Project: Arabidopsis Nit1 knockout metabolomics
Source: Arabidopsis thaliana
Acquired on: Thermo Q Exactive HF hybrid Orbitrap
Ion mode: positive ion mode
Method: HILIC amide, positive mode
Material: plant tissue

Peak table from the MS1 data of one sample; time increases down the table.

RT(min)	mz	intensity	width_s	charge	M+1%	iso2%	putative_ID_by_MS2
4.02	163.075	1.1e7	4	-	-	-
4.31	360.166	4.6e7	10	1	18	-
4.31	163.076	2.0e7	9	-	-	-
4.31	131.049	1.1e7	7	1	9	-	C9H7O+
4.36	136.062	3.5e7	2	-	-	-	C5H6N5+
4.37	390.176	5.1e7	10	-	-	-	Syringin, C17H24O9 [M+NH4]+
4.37	193.086	3.4e7	10	1	12	-	C11H13O3+
4.37	404.228	1.1e7	11	-	-	-
4.44	136.062	7.9e7	6	1	6	-	C5H6N5+
4.51	162.076	2.9e7	5	1	7	-	C6H12NO4+
4.64	236.114	3.7e7	10	-	-	-	C10H22NOS2+
4.64	398.167	2.5e7	10	1	19	8
4.64	124.039	1.9e7	5	1	6	-
4.64	298.150	1.8e7	6	1	12	2	C11H24NO8+
4.64	286.092	1.4e7	8	1	13	2	C12H16NO7+
4.64	267.144	1.1e7	5	1	12	2	C11H23O7+
4.72	117.085	5.8e8	5	1	4	-
4.72	233.163	7.3e7	4	1	7	-
4.77	104.107	6.8e8	2	1	7	-	C5H14NO [M]+
4.79	268.104	7.5e7	5	1	11	1	C10H13N5O4 [M+H]+
4.82	104.107	1.3e9	3	1	6	-	C5H14NO [M]+
4.84	300.166	2.5e7	8	1	12	2	C11H26NO8+
4.84	579.172	1.3e7	4	1	29	7	Kaempferitrin, C27H30O14 [M+H]+
4.85	404.192	2.5e7	5	-	-	-	C18H30NO9+
4.91	222.098	2.1e7	5	1	9	-
4.91	384.152	1.4e7	5	1	17	-
4.94	105.111	2.9e7	2	-	-	-
4.95	113.164	1.3e7	2	-	-	-
4.98	104.103	1.4e7	3	-	-	-
4.99	113.164	2.8e7	4	1	7	-
5.02	104.107	3.1e9	4	1	0	-
5.02	105.110	1.7e8	4	1	2	-
5.02	236.114	8.2e7	2	1	11	8	C10H22NOS2+
5.02	398.167	5.5e7	2	1	19	7
5.04	104.111	2.3e7	6	1	5	-
5.09	193.126	1.1e8	4	1	9	5	C9H21O2S+
5.09	355.179	5.3e7	4	1	16	4
5.09	130.065	2.4e7	4	-	-	-
5.10	400.126	2.0e7	4	-	-	-
5.12	158.081	2.6e8	6	1	8	15
5.12	337.161	8.6e7	7	1	15	3	C13H25N2O8+
5.12	320.134	3.9e7	7	1	14	2	C13H22NO8+
5.12	112.076	1.2e7	6	1	8	-
5.15	222.098	3.7e7	2	1	9	9
5.15	384.151	2.5e7	2	1	16	8
5.17	423.180	1.4e7	4	1	20	4	C17H31N2O8S+
5.20	302.124	1.2e7	13	-	-	-	C13H20NO7+
5.23	253.128	1.5e7	6	1	11	2	C10H21O7+
5.24	343.100	3.2e7	4	1	13	8	C11H23N2O6S2+
5.24	270.155	1.3e7	6	1	10	2	C10H24NO7+
5.25	160.076	7.3e7	3	-	-	-	C10H10NO+
5.27	399.123	2.2e8	3	1	19	3
5.27	237.070	1.1e8	3	1	12	5	C11H13N2O2S+
5.27	496.106	1.8e7	3	1	19	8
5.27	479.080	1.1e7	3	1	19	8
5.27	160.076	1.1e8	2	1	10	-	C10H10NO+
5.27	130.065	5.0e7	3	-	-	-
5.27	206.051	1.6e7	3	1	9	5
5.27	153.128	1.3e7	6	1	11	-
5.30	162.095	1.1e7	3	1	8	4	C7H16NOS+
5.30	510.356	2.7e7	3	1	28	5
5.30	258.098	1.7e7	4	1	13	1
5.32	85.132	1.0e8	2	1	2	-
5.33	85.132	1.0e8	3	-	-	-
5.34	254.085	1.4e7	2	1	13	5	C12H16NO3S+
5.34	416.138	1.2e7	2	1	20	3	C18H26NO8S+
5.35	85.132	7.4e7	2	-	-	-
5.38	158.081	2.2e7	7	-	-	-
5.38	510.356	1.7e7	2	1	27	5
5.39	99.055	1.1e7	3	1	5	22
5.42	121.065	2.4e7	2	1	9	-	C8H9O+
5.43	321.109	2.6e7	3	1	17	2	C15H17N2O6+
5.43	478.171	1.9e7	2	1	26	5
5.43	386.145	1.2e7	6	1	18	3
5.46	358.114	5.2e8	5	1	17	3	C15H20NO9+
5.46	207.065	2.0e8	5	1	12	1
5.46	341.087	2.0e7	5	1	17	-	C15H17O9+
5.46	118.032	1.9e7	3	-	-	-
5.46	240.069	1.5e7	3	1	11	4	C11H14NO3S+
5.46	402.122	1.5e7	3	1	19	3	C17H24NO8S+
5.47	179.110	5.3e7	4	1	8	5	C8H19O2S+
5.47	341.163	2.1e7	4	1	18	4
5.47	158.081	2.0e7	3	-	-	-
5.48	90.092	1.5e7	5	-	-	-
5.49	121.065	1.5e7	3	-	-	-	C8H9O+
5.49	88.076	7.3e7	1	1	1	-
5.49	182.064	1.2e7	3	1	8	5	C9H12NOS+
5.51	356.120	4.3e7	4	1	15	-
5.51	194.067	4.1e7	4	1	7	8
5.51	130.098	1.1e7	2	-	-	-	C5H12N3O+
5.51	176.056	1.1e7	3	1	6	-	C7H14NS2+
5.51	70.065	1.5e7	1	-	-	-
5.52	428.156	2.5e7	3	1	18	3
5.54	88.076	2.0e9	3	-	-	-
5.54	362.145	4.8e7	5	1	16	3	C15H24NO9+
5.54	70.065	3.7e7	2	-	-	-
5.55	113.023	1.4e7	3	-	-	-	C5H5O3+
5.55	112.087	1.2e7	2	-	-	-
5.56	88.076	2.1e9	3	1	5	-
5.58	70.065	3.7e7	3	1	4	-
5.59	517.203	1.5e7	3	1	23	2
5.60	130.098	1.6e8	6	1	6	-	C5H12N3O+
5.60	112.087	1.7e7	4	1	6	-
5.61	277.166	1.1e8	5	1	14	1	C14H21N4O2+
5.61	113.023	2.2e7	4	1	6	-
5.61	275.077	1.7e7	7	1	12	-
5.62	282.155	5.5e7	4	1	11	2
5.63	158.081	1.8e7	3	-	-	-
5.67	223.094	1.2e8	3	1	9	-
5.67	517.204	1.3e7	3	1	25	5
5.67	112.051	3.4e8	3	1	0	-
5.67	113.054	1.5e7	3	1	1	-
5.69	457.207	2.3e7	5	1	26	5	C22H33O10+
5.70	162.041	1.5e8	2	-	-	-	C6H12NS2+
5.71	158.081	1.7e7	2	-	-	-
5.73	162.041	4.2e8	3	1	6	9	C6H12NS2+
5.73	324.094	1.9e8	3	1	13	8	C12H22NO5S2+
5.73	180.051	6.0e7	2	1	6	9	C6H14NOS2+
5.73	536.130	3.1e7	2	1	23	13
5.73	374.077	2.0e7	2	1	14	13	C12H24NO6S3+
5.73	616.086	1.1e7	2	1	23	18
5.74	342.104	1.6e8	3	1	14	8
5.74	132.048	4.0e7	2	1	5	4
5.76	160.076	1.8e7	4	1	10	-	C10H10NO+
5.78	625.177	1.6e7	2	1	29	7	C28H33O16+
5.79	137.027	2.3e7	8	-	-	-
5.82	158.081	2.4e7	20	-	-	-
5.84	404.156	3.0e7	3	1	19	3
5.84	517.204	2.4e7	2	1	24	5
5.84	312.108	2.0e7	3	1	16	2	C14H18NO7+
5.86	160.097	1.9e7	2	-	-	-	C7H14NO3+
5.86	207.065	4.3e8	8	1	12	1	C11H11O4+
5.86	225.076	4.9e7	4	1	11	-
5.86	341.087	1.5e7	8	1	14	-	C15H17O9+
5.88	160.097	2.6e7	4	1	7	-	C7H14NO3+
5.88	698.194	1.1e7	9	1	36	8
5.92	595.166	5.5e7	3	1	31	7
5.92	225.076	3.7e7	3	-	-	-	Sinapic acid, C11H12O5 [M+H]+
5.94	192.142	4.1e8	3	1	10	4
5.94	398.185	1.1e7	4	1	17	4
5.96	388.161	2.6e7	3	1	18	3	C17H26NO9+
5.96	175.148	1.2e7	3	1	14	-
5.97	160.076	9.6e7	3	1	11	-	C10H10NO+
5.97	312.108	1.5e7	4	1	17	-	C14H18NO7+
5.97	319.144	3.7e7	3	1	22	7	C20H19N2O2+
5.99	399.123	1.7e8	3	1	19	3	C17H23N2O7S+
5.99	237.070	8.1e7	3	1	12	5
5.99	150.078	2.5e7	2	-	-	-
6.00	289.134	2.3e7	2	1	20	1	C19H17N2O+
6.01	207.059	1.3e8	3	1	11	4
6.01	369.112	1.0e8	3	1	18	4
6.01	130.065	6.7e7	3	1	6	-
6.01	466.095	1.7e7	3	1	17	7	C16H24N3O9S2+
6.01	485.166	1.1e7	3	1	23	4	C22H29O12+
6.01	259.123	1.3e7	2	1	19	1	C18H15N2+
6.04	310.078	3.2e7	2	1	10	8
6.04	148.025	1.4e7	3	-	-	-	C5H10NS2+
6.05	140.090	2.6e8	4	1	6	-
6.05	237.112	3.1e7	5	-	-	-
6.05	141.093	1.9e7	3	1	3	-
6.07	214.090	1.2e8	12	1	11	-
6.10	116.082	1.6e7	3	1	4	-	C4H10N3O+
6.12	173.140	2.7e8	3	1	7	-	Acetylagmatine, C7H16N4O [M+H]+
6.13	60.056	5.3e7	2	1	2	-
6.14	60.056	5.7e7	2	1	2	-
6.15	60.056	5.7e7	3	1	2	-
6.15	76.076	1.6e7	1	-	-	-
6.16	60.056	5.4e7	2	1	2	-
6.17	255.112	6.4e7	2	1	7	5
6.17	76.076	4.6e7	3	1	3	-
6.18	254.117	1.2e7	3	-	-	-
6.19	271.133	3.1e7	3	1	8	4
6.19	227.106	1.3e8	3	1	7	4
6.22	391.121	2.6e9	7	1	15	8
6.22	97.778	2.6e7	7	-	-	-
6.22	97.780	2.0e7	7	-	-	-
6.22	100.076	1.4e7	8	-	-	-
6.23	586.177	1.1e8	7	1	23	15
6.23	178.126	1.1e7	4	-	-	-
6.25	196.064	3.8e9	8	1	6	4
6.25	213.091	7.4e7	9	-	-	-
6.25	197.063	1.7e7	8	-	-	-
6.25	391.144	1.3e7	5	-	-	-
6.28	196.075	2.5e7	4	-	-	-
6.34	525.175	4.0e7	2	1	24	5
6.34	330.119	1.3e7	3	1	17	-	C14H20NO8+
6.37	619.277	1.8e7	4	1	35	8	C33H39N4O8+
6.40	310.165	2.9e7	3	2	36	-
6.40	309.157	1.6e7	3	2	33	-
6.40	352.161	1.9e7	2	1	15	3	C14H26NO9+
6.40	240.102	1.6e7	11	1	8	4
6.40	358.150	1.4e7	4	1	19	2	C16H24NO8+
6.43	353.135	2.2e7	2	1	16	2	C16H21N2O7+
6.45	271.133	2.4e7	5	1	10	4
6.48	465.097	1.2e7	3	1	25	3
6.49	254.161	1.1e8	3	1	11	1	C11H20N5O2+
6.49	449.218	2.8e7	3	1	19	3
6.53	241.122	4.8e7	7	1	8	4
6.55	353.135	8.9e7	3	1	16	2	C16H21N2O7+
6.55	207.065	1.3e7	3	1	11	-	C11H11O4+
6.55	90.092	2.2e7	2	1	5	-	C4H12NO+
6.56	252.109	3.2e8	2	1	10	9
6.56	164.074	1.5e7	3	1	7	4
6.56	184.116	1.4e7	2	1	8	4	C10H18NS+
6.56	96.081	1.4e7	2	1	6	-	C6H10N+
6.56	381.140	1.3e7	3	1	16	8
6.57	414.162	4.8e8	3	1	20	8
6.57	511.145	3.4e7	2	1	18	12
6.57	494.119	2.1e7	3	1	19	12
6.60	202.126	1.8e7	11	1	10	5	9-methanesulfinylnonanenitrile, C10H19NOS [M+H]+
6.61	339.119	1.1e7	3	1	17	-	C15H19N2O7+
6.62	164.111	1.6e7	4	1	7	4
6.65	178.090	1.6e7	3	1	7	7	C7H16NO2S+
6.66	194.085	5.9e7	3	1	7	4
6.66	207.065	1.2e7	6	-	-	-	C11H11O4+
6.66	364.124	2.7e8	2	1	16	3	C14H22NO10+
6.66	392.156	4.4e7	2	1	18	3
6.66	265.112	1.2e7	5	1	12	-	C12H17N4OS+
6.67	241.122	4.7e7	3	1	8	4	C8H21N2O4S+
6.68	229.155	4.7e8	2	1	12	1	C11H21N2O3+
6.69	339.119	2.4e7	2	1	16	-	C15H19N2O7+
6.69	384.177	1.1e7	2	1	15	-
6.69	385.054	1.1e7	2	1	15	6
6.69	143.082	2.5e8	2	1	9	-	C6H11N2O2+
6.71	276.138	1.8e7	2	1	11	-
6.73	203.223	4.0e7	7	1	11	1
6.73	181.038	1.2e7	2	-	-	-
6.73	131.118	1.2e8	4	1	0	-	C6H14N2O [M+H]+
6.73	114.092	2.2e7	3	1	7	-
6.74	205.098	1.7e7	3	1	11	-	C11H13N2O2+
6.75	166.086	1.1e8	3	1	10	-	C9H12NO2+
6.75	120.081	2.9e7	3	1	8	-	C8H10N+
6.75	241.998	1.8e7	3	1	10	14
6.81	337.072	5.1e7	3	1	12	10
6.88	132.102	2.8e7	3	1	7	-
6.88	208.014	1.1e7	3	1	6	15
6.88	556.015	1.4e7	3	1	19	27
6.89	122.925	2.1e8	7	-	-	-
6.92	252.046	1.9e7	12	1	10	9
6.97	458.770	2.0e7	10	1	6	44
6.97	542.732	1.3e7	10	1	7	54
6.99	122.925	2.6e8	6	1	1	15
6.99	290.848	1.3e8	11	-	-	-
6.99	206.886	9.2e7	11	-	-	-
6.99	292.846	3.8e7	11	-	-	-
6.99	208.884	2.1e7	12	1	2	8
6.99	374.809	2.0e7	10	1	5	35
7.01	156.042	7.5e7	1	1	11	7
7.02	207.142	2.3e7	2	1	10	-
7.02	188.051	1.1e7	2	1	6	6
7.03	165.099	1.7e8	3	1	5	7
7.03	150.095	2.7e7	3	1	7	4	C6H16NOS+
7.03	127.143	2.9e8	3	1	5	-
7.03	118.086	2.4e8	3	1	0	-
7.03	119.090	1.4e7	3	1	2	-
7.05	132.102	1.1e8	1	1	8	-
7.06	86.097	3.3e7	3	1	5	-	C5H12N+
7.10	354.119	1.9e7	2	1	18	3	C16H20NO8+
7.10	62.060	1.8e7	1	-	-	-
7.12	62.060	6.6e7	1	1	0	-
7.13	62.060	7.7e7	2	1	0	-
7.13	229.155	2.6e7	5	1	11	1
7.14	62.060	7.5e7	3	1	0	-
7.16	62.060	3.0e7	2	-	-	-
7.19	363.096	2.7e7	2	1	16	7
7.24	321.095	7.0e7	6	1	12	6
7.27	138.055	3.0e7	3	1	8	-	C7H8NO2+
7.28	72.081	3.4e7	1	1	6	-
7.28	150.058	2.5e7	3	1	5	5	Methionine, C5H11NO2S [M+H]+
7.28	176.011	1.6e7	2	1	7	8
7.28	174.035	1.1e7	3	1	5	6
7.29	136.079	1.0e9	2	1	0	5	C5H14NOS+
7.30	119.053	1.1e8	3	1	5	4	C5H11OS+
7.30	137.082	5.4e7	3	1	2	4
7.30	72.081	4.6e7	2	1	5	-
7.30	101.042	2.7e7	2	1	6	4
7.30	70.065	1.2e7	2	1	4	-
7.32	288.103	3.0e7	2	1	13	9
7.32	250.147	2.3e7	2	1	13	4
7.32	422.166	1.3e7	4	1	18	6
7.33	425.085	1.7e8	3	1	18	7
7.33	404.156	5.5e7	3	1	18	4
7.33	443.095	1.2e7	6	1	19	8
7.33	409.111	1.1e7	3	1	19	4	C17H22NaO10+
7.35	86.060	3.8e7	2	1	5	-	C4H8NO+
7.35	103.087	3.3e7	3	1	5	-
7.35	263.053	1.1e7	2	1	9	6
7.36	219.027	2.2e8	8	1	7	7
7.38	159.077	2.9e7	3	1	7	-
7.38	413.049	1.2e7	4	1	16	7	C15H18KO11+
7.38	141.066	1.1e7	3	1	6	-
7.40	122.064	1.3e8	3	1	0	4	C4H12NOS+
7.40	105.037	7.9e7	3	1	4	5
7.40	253.059	1.4e7	3	1	9	6
7.43	312.131	3.9e7	3	1	12	2	C12H18N5O5+
7.43	180.087	1.3e7	12	1	7	-
7.44	162.076	3.0e7	3	1	7	1	Glutamic acid gamma methyl ester, C6H11NO4 [M+H]+
7.45	203.053	1.3e8	8	1	7	1
7.45	233.025	6.0e7	7	1	7	9
7.46	307.079	4.5e7	3	1	10	7
7.46	335.074	4.3e7	3	1	11	5
7.46	252.031	3.4e7	2	1	7	9
7.46	89.071	2.4e7	2	1	3	-
7.46	217.051	2.2e7	6	1	7	1
7.46	291.105	1.9e7	3	1	9	1
7.46	214.075	1.4e7	2	1	6	5
7.46	319.100	1.3e7	3	1	10	-
7.49	146.093	4.0e8	2	1	0	1	4-guanidinobutanoic acid, C5H11N3O2 [M+H]+
7.49	147.096	2.2e7	3	1	10	-
7.52	372.115	8.7e7	2	1	14	7	C13H26NO7S2+
7.52	210.062	8.3e7	2	1	6	-
7.52	195.069	3.9e7	3	1	8	4
7.52	469.099	2.2e7	2	1	16	12
7.52	328.140	2.1e7	2	1	17	2
7.52	452.072	1.8e7	2	1	16	12
7.52	353.171	1.8e7	2	1	20	3	C17H25N2O6+
7.54	132.113	1.0e8	2	1	0	-
7.54	302.135	4.9e7	2	1	12	2	C12H20N3O6+
7.54	115.087	3.7e7	2	1	6	-	C5H11N2O+
7.54	241.155	3.4e7	13	-	-	-	C12H21N2O3+
7.54	160.079	1.3e7	6	1	8	-	C7H14NOS+
7.54	391.127	1.1e7	1	-	-	-
7.54	299.056	1.1e7	2	1	10	13
7.54	72.081	1.3e7	2	1	4	-
7.54	219.027	1.1e7	2	-	-	-
7.55	118.086	6.8e7	3	1	6	-
7.56	72.081	1.3e7	3	1	4	-
7.57	162.050	1.1e7	2	1	5	-
7.57	90.977	2.0e7	2	1	1	-
7.57	226.952	1.3e7	2	1	3	-
7.59	155.174	1.2e8	2	-	-	-
7.59	256.023	1.4e7	4	1	7	4
7.60	482.020	7.5e7	5	1	15	12
7.60	460.038	4.1e7	5	1	15	-
7.60	380.081	2.1e7	5	1	13	-	C12H23NNaO7S2+
7.61	156.178	1.2e7	3	1	6	-
7.61	88.076	1.1e7	2	-	-	-
7.62	178.036	1.3e7	7	1	7	9	sulforaphane, C6H11NOS2 [M+H]+
7.62	455.083	2.3e7	5	-	-	-	Glucoraphanin, C12H23NO10S3 [M+NH4]+
7.62	70.065	1.1e7	3	1	6	-
7.62	87.044	1.1e7	3	-	-	-
7.63	229.086	2.0e7	5	1	6	5
7.63	375.153	1.1e7	3	1	16	2	C17H24N2NaO6+
7.63	70.065	1.1e7	2	1	5	-
7.64	116.071	3.6e8	5	1	5	-
7.64	212.059	2.1e8	5	1	6	4
7.64	234.041	1.8e8	5	1	6	5
7.64	165.132	1.1e8	5	1	7	1
7.64	104.071	7.4e7	3	1	5	-	C4H10NO2+
7.64	196.046	6.3e7	5	1	6	8	C6H14NO2S2+
7.64	358.099	5.0e7	5	1	13	9
7.64	327.122	3.0e7	3	1	16	5
7.64	438.056	2.6e7	5	1	15	13	Glucoraphanin, C12H23NO10S3 [M+H]+
7.64	117.074	2.0e7	3	1	8	-
7.64	229.155	1.3e7	5	1	15	-
7.64	315.122	1.2e7	3	1	11	14
7.64	162.058	1.2e7	7	-	-	-	C6H12NO2S+
7.64	86.060	1.1e7	5	1	6	-	C4H8NO+
7.64	241.155	1.8e7	4	1	13	-	C12H21N2O3+
7.64	70.065	1.3e7	3	1	5	-
7.64	87.044	1.2e7	3	1	4	-
7.66	532.168	1.2e7	3	1	21	5
7.66	203.053	7.0e7	4	1	6	-
7.66	198.097	1.3e7	4	1	7	-
7.68	321.116	2.2e8	3	1	12	2
7.68	88.076	2.8e7	4	-	-	-
7.68	153.159	1.1e9	2	1	6	-
7.68	233.064	3.4e7	2	1	9	-
7.68	152.152	3.2e7	2	-	-	-
7.68	337.090	1.6e7	2	1	15	8
7.68	227.139	1.5e7	4	1	11	-	C11H19N2O3+
7.68	316.161	1.2e7	4	1	11	-	C11H26NO9+
7.69	160.097	1.4e7	5	1	9	-	C7H14NO3+
7.70	469.182	1.9e7	2	1	23	4
7.71	277.090	1.1e8	3	1	11	2
7.71	293.064	4.8e7	2	1	10	6
7.71	256.082	4.5e7	2	1	13	1
7.71	203.103	3.1e7	2	1	9	-	C8H15N2O4+
7.71	272.134	2.0e7	2	1	8	2
7.71	294.155	1.7e7	3	1	12	3	C12H24NO7+
7.71	407.099	1.5e7	2	1	15	-
7.71	385.117	1.4e7	3	1	15	-	C14H25O10S+
7.71	255.108	1.3e7	2	1	9	-
7.71	261.116	2.8e7	1	1	10	-
7.72	228.108	1.4e7	3	1	7	2	C7H18NO7+
7.72	384.116	1.5e7	3	-	-	-	S-N6-succinyladenosine, C14H17N5O8 [M+H]+
7.73	135.048	2.6e7	2	1	6	5
7.75	134.081	5.5e7	5	1	0	1	C5H12NO3+
7.77	229.032	1.6e7	3	1	7	-
7.77	245.006	1.3e7	3	1	7	6
7.77	352.148	1.2e7	3	1	13	9
7.80	127.050	6.4e7	3	1	6	-
7.80	122.081	1.8e7	2	1	4	-
7.81	220.118	1.2e7	2	1	8	-	C9H18NO5+
7.84	270.098	2.0e8	3	1	14	2	C12H16NO6+
7.86	124.040	8.4e7	3	1	6	-
7.86	134.081	1.5e7	4	-	-	-	C5H12NO3+
7.86	256.082	2.8e8	2	1	12	1
7.86	146.064	1.0e8	50	-	-	-	C6H12NOS+
7.86	161.092	7.6e7	2	1	6	3	C6H13N2O3+
